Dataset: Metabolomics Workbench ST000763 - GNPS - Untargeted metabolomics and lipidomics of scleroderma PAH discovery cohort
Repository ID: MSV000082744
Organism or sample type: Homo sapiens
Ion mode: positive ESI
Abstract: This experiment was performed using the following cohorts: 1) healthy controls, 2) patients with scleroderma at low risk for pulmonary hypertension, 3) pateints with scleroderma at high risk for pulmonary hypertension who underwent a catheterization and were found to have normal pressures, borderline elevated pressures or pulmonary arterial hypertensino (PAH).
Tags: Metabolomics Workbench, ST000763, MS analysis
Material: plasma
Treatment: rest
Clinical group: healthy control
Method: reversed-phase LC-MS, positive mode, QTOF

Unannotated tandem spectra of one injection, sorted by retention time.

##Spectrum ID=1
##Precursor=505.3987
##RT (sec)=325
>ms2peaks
> 505.4035 | 100
> 59.0630 | 48
> 100.1162 | 5
> 470.3713 | 3

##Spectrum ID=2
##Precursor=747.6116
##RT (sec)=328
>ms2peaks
> 689.5591 | 100
> 747.6063 | 36
> 184.0735 | 35

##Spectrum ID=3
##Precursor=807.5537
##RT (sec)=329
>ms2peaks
> 807.5641 | 100
> 184.0733 | 19
> 538.3453 | 7
> 708.3737 | 5
> 711.5571 | 5
> 185.0800 | 4
> 186.0818 | 3
> 712.5590 | 3
> 691.1787 | 3
> 749.5441 | 2
> 777.5393 | 1
> 708.5464 | 1
> 662.4825 | 1

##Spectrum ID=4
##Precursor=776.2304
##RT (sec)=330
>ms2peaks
> 776.2332 | 100
> 371.1024 | 37
> 355.0703 | 32
> 429.0890 | 21
> 741.1919 | 19
> 445.1169 | 18
> 503.1092 | 18
> 281.0515 | 18
> 717.4424 | 16
> 341.0201 | 15
> 593.4555 | 15
> 617.1744 | 15
> 223.0651 | 7
> 267.0027 | 7
> 519.1384 | 6
> 297.0786 | 5
> 184.0728 | 4
> 746.0162 | 4
> 207.0321 | 3
> 730.5069 | 3
> 730.5558 | 2
> 774.0392 | 2
> 616.2049 | 2
> 754.5130 | 2
> 147.0615 | 2
> 716.2900 | 2
> 149.0433 | 2
> 616.1776 | 2

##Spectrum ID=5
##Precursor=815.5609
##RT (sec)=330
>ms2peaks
> 757.5397 | 100
> 219.1747 | 52
> 756.5491 | 40
> 626.5339 | 37
> 233.1852 | 26
> 184.0756 | 26
> 626.5151 | 15
> 776.5094 | 14
> 798.5350 | 10
> 754.5468 | 10
> 798.5195 | 9
> 755.5182 | 6
> 185.0733 | 6
> 793.5006 | 4
> 599.4850 | 4
> 339.2850 | 3

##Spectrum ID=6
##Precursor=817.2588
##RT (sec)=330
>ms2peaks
> 730.5383 | 100
> 817.2610 | 91
> 219.1755 | 18
> 800.5334 | 14
> 782.5693 | 11
> 744.4359 | 11
> 59.0647 | 8
> 688.3782 | 8
> 179.1088 | 7
> 184.0665 | 7
> 731.5290 | 5

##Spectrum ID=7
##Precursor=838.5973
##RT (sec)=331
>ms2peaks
> 780.5516 | 100
> 838.6050 | 21
> 184.0730 | 10
> 753.5197 | 8

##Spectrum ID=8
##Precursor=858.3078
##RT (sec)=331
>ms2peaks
> 858.3002 | 100
> 776.5159 | 17
> 100.1137 | 14
> 827.0499 | 7
> 776.5522 | 6
> 184.0820 | 2
> 778.5334 | 1

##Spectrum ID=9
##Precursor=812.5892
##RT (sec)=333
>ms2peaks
> 754.5377 | 100
> 184.0726 | 14
> 627.5269 | 7
> 752.5121 | 4

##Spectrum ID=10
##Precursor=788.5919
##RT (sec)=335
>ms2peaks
> 730.5369 | 100
> 788.5886 | 28
> 184.0731 | 14

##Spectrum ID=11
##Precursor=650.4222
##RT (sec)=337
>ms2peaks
> 650.4299 | 100
> 100.1125 | 16
> 551.3278 | 5
> 83.0861 | 2

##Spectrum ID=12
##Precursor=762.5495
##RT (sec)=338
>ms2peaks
> 762.5515 | 100
> 621.4894 | 16
> 184.0741 | 14
> 704.5150 | 3
> 579.4933 | 2
> 745.5132 | 1
> 704.5435 | 1
> 760.1061 | 1
> 745.5682 | 1

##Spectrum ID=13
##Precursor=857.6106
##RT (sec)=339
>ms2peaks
> 756.5508 | 100
> 758.5643 | 77
> 184.0733 | 76
> 757.5535 | 59
> 580.5291 | 54
> 578.5270 | 40
> 813.5237 | 30
> 579.5271 | 25
> 74.0994 | 25
> 185.0784 | 20
> 840.5526 | 18
> 778.5198 | 18
> 603.2827 | 12
> 580.5054 | 10
> 186.0755 | 9
> 775.5602 | 8
> 753.5204 | 7
> 632.4156 | 6
> 794.4980 | 6
> 758.4999 | 5
> 502.3257 | 4
> 529.3168 | 4

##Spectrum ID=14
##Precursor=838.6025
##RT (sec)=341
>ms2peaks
> 780.5522 | 100
> 838.5997 | 30
> 184.0735 | 12
> 578.5216 | 7

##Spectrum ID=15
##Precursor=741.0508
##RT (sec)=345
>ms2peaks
> 725.5507 | 100
> 703.5688 | 49
> 184.0730 | 41
> 666.4796 | 33
> 741.0408 | 30
> 542.4836 | 22
> 682.4581 | 19
> 595.4612 | 17
> 573.4803 | 11
> 551.5062 | 11
> 703.6037 | 9
> 719.4587 | 6

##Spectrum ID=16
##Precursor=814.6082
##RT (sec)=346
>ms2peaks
> 756.5501 | 100
> 814.6000 | 18
> 184.0733 | 14

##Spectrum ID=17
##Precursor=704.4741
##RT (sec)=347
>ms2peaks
> 184.0728 | 100
> 185.0760 | 34
> 686.5657 | 8
> 125.0003 | 6

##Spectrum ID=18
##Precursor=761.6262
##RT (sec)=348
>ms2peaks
> 703.5746 | 100
> 184.0732 | 27
> 761.6243 | 19

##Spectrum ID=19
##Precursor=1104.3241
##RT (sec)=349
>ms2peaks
> 725.5566 | 100
> 1104.3285 | 67
> 703.5675 | 60
> 703.5954 | 24
> 726.5643 | 18
> 184.0716 | 16
> 802.5198 | 14
> 780.5381 | 11
> 780.5693 | 10
> 704.5692 | 5
> 542.4943 | 5
> 802.5837 | 4
> 666.4795 | 4
> 595.4731 | 4

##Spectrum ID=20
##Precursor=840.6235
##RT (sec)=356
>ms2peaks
> 782.5667 | 100
> 840.6137 | 22
> 184.0732 | 12

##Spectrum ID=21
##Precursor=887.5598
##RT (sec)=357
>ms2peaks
> 627.5330 | 100
> 887.5504 | 87
> 341.3082 | 12
> 756.5418 | 5
> 283.0178 | 5
> 603.5347 | 4

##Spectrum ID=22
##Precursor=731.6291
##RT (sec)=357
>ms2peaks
> 184.0737 | 100
> 185.0769 | 43
> 186.0779 | 18
> 713.5862 | 7
> 125.0003 | 3

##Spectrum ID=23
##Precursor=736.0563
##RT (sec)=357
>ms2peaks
> 736.0546 | 100
> 552.5363 | 12
> 676.5240 | 11
> 706.5187 | 7
> 528.5178 | 6
> 706.0176 | 6
> 546.5170 | 6
> 520.5104 | 5
> 184.0741 | 5
> 547.5356 | 4
> 522.5234 | 3
> 682.4484 | 3
> 677.5233 | 3
> 521.5036 | 3
> 502.5091 | 2
> 475.8126 | 2
> 502.4933 | 2
> 644.5161 | 2
> 733.6982 | 2
> 678.4399 | 1
> 529.5179 | 1
> 503.4850 | 1
> 708.4734 | 1
> 503.4945 | 1
> 264.2717 | 1
> 262.2534 | 1
> 346.0127 | 1
> 528.4890 | 1

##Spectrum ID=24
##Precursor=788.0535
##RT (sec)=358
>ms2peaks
> 729.5912 | 100
> 788.0557 | 66
> 184.0746 | 34
> 603.5352 | 30
> 730.5760 | 12
> 647.4999 | 8

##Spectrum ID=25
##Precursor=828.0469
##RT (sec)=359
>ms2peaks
> 184.0736 | 100
> 645.4873 | 81
> 770.5626 | 61
> 769.4982 | 58
> 804.5598 | 48
> 768.5403 | 42
> 678.4339 | 35
> 768.5012 | 23
> 828.0466 | 19
> 621.4911 | 17
> 245.1944 | 16
> 644.5118 | 15
> 769.5717 | 14
> 768.5697 | 14
> 708.4707 | 14
> 644.5563 | 13
> 642.5629 | 13
> 769.4601 | 9
> 599.4949 | 8
> 185.0754 | 7
> 219.1785 | 5
> 472.2688 | 4

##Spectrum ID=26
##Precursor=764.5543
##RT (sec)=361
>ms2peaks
> 764.5509 | 100
> 623.5028 | 36
> 184.0731 | 16
> 706.5560 | 2
> 339.2889 | 2
> 337.2737 | 1

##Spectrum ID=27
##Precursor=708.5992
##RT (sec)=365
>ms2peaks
> 708.5965 | 100
> 184.0732 | 28
> 185.0760 | 13
> 186.0779 | 8
> 691.4874 | 2
> 593.5081 | 2
> 187.0833 | 2

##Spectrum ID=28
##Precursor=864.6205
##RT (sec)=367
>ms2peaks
> 806.5646 | 100
> 864.6154 | 28
> 184.0729 | 12

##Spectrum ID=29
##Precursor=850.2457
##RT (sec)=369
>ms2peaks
> 850.2437 | 100
> 782.5640 | 48
> 355.0665 | 36
> 371.1011 | 31
> 445.1212 | 24
> 281.0508 | 20
> 815.2159 | 12
> 341.0149 | 11
> 429.0839 | 7
> 267.0002 | 7
> 503.1122 | 6
> 223.0618 | 6
> 297.0792 | 5
> 147.0616 | 5
> 341.0385 | 5
> 184.0685 | 4
> 808.0243 | 3
> 73.0469 | 3
> 519.1315 | 2
> 478.3344 | 2
> 429.1066 | 2
> 207.0313 | 2

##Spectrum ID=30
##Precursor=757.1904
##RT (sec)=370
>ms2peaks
> 184.0730 | 100
> 185.0684 | 5

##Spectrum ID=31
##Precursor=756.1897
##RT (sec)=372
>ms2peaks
> 184.0742 | 100
> 185.0759 | 14
> 124.9996 | 4

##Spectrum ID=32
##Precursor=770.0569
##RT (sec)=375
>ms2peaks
> 758.5676 | 100
> 759.5713 | 80
> 184.0731 | 50
> 770.0545 | 26
> 580.5346 | 22
> 721.4738 | 18
> 597.4796 | 18
> 722.4911 | 10
> 502.3290 | 10
> 598.4922 | 6
> 576.5162 | 3
> 185.0746 | 3

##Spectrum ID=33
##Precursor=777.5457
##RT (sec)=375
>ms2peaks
> 777.5409 | 100
> 502.3260 | 11
> 478.3283 | 11
> 649.4193 | 10
> 575.5056 | 7
> 758.5693 | 3
> 184.0743 | 3
> 737.4470 | 3
> 319.1906 | 2
> 592.5438 | 2
> 775.0689 | 1
> 509.2972 | 1
> 443.2506 | 1
> 772.5110 | 1
> 490.2899 | 1
> 761.4278 | 1
> 521.2967 | 1
> 637.4301 | 1
> 605.1792 | 1
> 185.0739 | 1
> 502.2443 | 1
> 163.0123 | 1

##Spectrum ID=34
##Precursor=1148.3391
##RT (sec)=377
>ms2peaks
> 780.5499 | 100
> 758.5699 | 81
> 1148.3325 | 50
> 721.4662 | 16
> 781.5596 | 6
> 597.4839 | 6
> 184.0766 | 4
> 784.5817 | 4
> 756.1694 | 3
> 754.5247 | 3
> 746.5555 | 3

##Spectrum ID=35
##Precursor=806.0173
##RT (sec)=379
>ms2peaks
> 785.5865 | 100
> 784.5831 | 94
> 184.0739 | 63
> 747.4935 | 35
> 786.5828 | 25
> 747.5713 | 16
> 623.5010 | 14
> 804.0126 | 10
> 601.5103 | 8
> 786.6206 | 8
> 504.3436 | 4
> 185.0752 | 4
> 125.0006 | 4
> 146.9792 | 4
> 746.4649 | 3

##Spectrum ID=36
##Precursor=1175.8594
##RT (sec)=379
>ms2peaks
> 784.5819 | 100
> 785.5938 | 74
> 1175.8510 | 60
> 808.5850 | 54
> 758.5673 | 39
> 782.5600 | 31
> 809.5923 | 30
> 759.5669 | 28
> 807.5642 | 25
> 184.0724 | 25
> 806.5673 | 17
> 783.5610 | 16
> 747.5622 | 9
> 786.5954 | 9
> 780.5432 | 9
> 781.5336 | 8
> 746.5868 | 5
> 185.0760 | 4
> 781.5612 | 3

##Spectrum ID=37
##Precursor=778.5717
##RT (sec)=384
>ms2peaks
> 778.5694 | 100
> 637.5190 | 28
> 184.0730 | 14
> 579.5386 | 1

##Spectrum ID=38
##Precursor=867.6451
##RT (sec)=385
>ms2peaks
> 784.5822 | 100
> 809.5852 | 21
> 184.0735 | 12
> 867.6447 | 9

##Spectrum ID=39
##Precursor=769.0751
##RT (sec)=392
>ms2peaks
> 184.0737 | 100
> 124.9997 | 4

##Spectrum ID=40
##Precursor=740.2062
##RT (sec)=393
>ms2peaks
> 599.4984 | 100
> 737.6280 | 16
> 184.0684 | 11
> 735.5710 | 6
> 598.5297 | 6

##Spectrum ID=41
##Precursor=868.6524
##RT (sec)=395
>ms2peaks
> 810.5968 | 100
> 868.6540 | 20
> 184.0737 | 14
> 768.5875 | 6
> 769.5966 | 5
> 785.5893 | 5

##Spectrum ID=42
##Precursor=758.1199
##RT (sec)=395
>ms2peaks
> 184.0739 | 100
> 125.0012 | 3

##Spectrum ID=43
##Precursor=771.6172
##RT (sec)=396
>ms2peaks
> 184.0736 | 100
> 760.5838 | 95
> 185.0767 | 28
> 186.0790 | 22
> 723.4880 | 13
> 599.5031 | 10
> 761.5827 | 6
> 504.3405 | 4
> 478.3265 | 4
> 577.5159 | 3
> 769.1436 | 3

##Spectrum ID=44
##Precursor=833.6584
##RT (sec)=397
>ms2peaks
> 833.6548 | 100
> 760.5840 | 75
> 774.5095 | 55
> 184.0740 | 52
> 650.5168 | 41
> 734.5703 | 10
> 746.5881 | 8
> 649.5223 | 6
> 773.5109 | 5
> 628.5344 | 5
> 773.5416 | 4

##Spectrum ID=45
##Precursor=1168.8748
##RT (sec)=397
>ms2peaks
> 782.5690 | 100
> 816.5807 | 76
> 760.5903 | 69
> 760.5629 | 62
> 794.6146 | 62
> 794.5898 | 47
> 783.5804 | 46
> 795.6017 | 43
> 817.5829 | 37
> 783.5497 | 35
> 184.0739 | 35
> 761.5702 | 30
> 810.6127 | 28
> 816.5494 | 26
> 504.3480 | 22
> 506.3512 | 9
> 783.6592 | 9
> 723.5078 | 8
> 817.5567 | 6
> 795.6259 | 6
> 768.6094 | 6

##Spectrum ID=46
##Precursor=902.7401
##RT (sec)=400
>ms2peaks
> 760.5814 | 100
> 902.7269 | 48
> 184.0743 | 16
> 842.5718 | 14

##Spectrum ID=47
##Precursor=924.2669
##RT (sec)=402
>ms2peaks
> 924.2677 | 100
> 355.0706 | 30
> 371.1029 | 28
> 429.0890 | 24
> 445.1196 | 14
> 889.2289 | 10
> 341.0184 | 10
> 281.0526 | 8
> 266.9983 | 5
> 519.1400 | 4
> 503.1080 | 3
> 223.0666 | 3
> 297.0739 | 2
> 221.0877 | 2
> 836.6112 | 2
> 593.1608 | 2
> 415.0359 | 1
> 651.1342 | 1
> 147.0678 | 1
> 207.0320 | 1
> 265.0246 | 1

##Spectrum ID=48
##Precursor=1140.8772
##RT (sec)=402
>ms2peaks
> 760.5815 | 100
> 761.5895 | 47
> 184.0731 | 10
> 750.5436 | 9
> 782.5627 | 5
> 798.5801 | 3
> 762.5860 | 3

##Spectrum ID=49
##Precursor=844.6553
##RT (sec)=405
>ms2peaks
> 786.5989 | 100
> 184.0735 | 17
> 761.5897 | 5

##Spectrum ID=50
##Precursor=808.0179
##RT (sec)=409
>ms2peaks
> 787.6049 | 100
> 184.0749 | 56
> 786.5944 | 45
> 788.5979 | 25
> 786.6193 | 18
> 749.4955 | 16
> 625.5220 | 11
> 185.0755 | 9
> 749.5228 | 4
> 788.6356 | 4
> 603.5319 | 3

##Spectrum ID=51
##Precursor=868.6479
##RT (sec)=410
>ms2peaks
> 810.5998 | 100
> 868.6573 | 14
> 184.0735 | 13
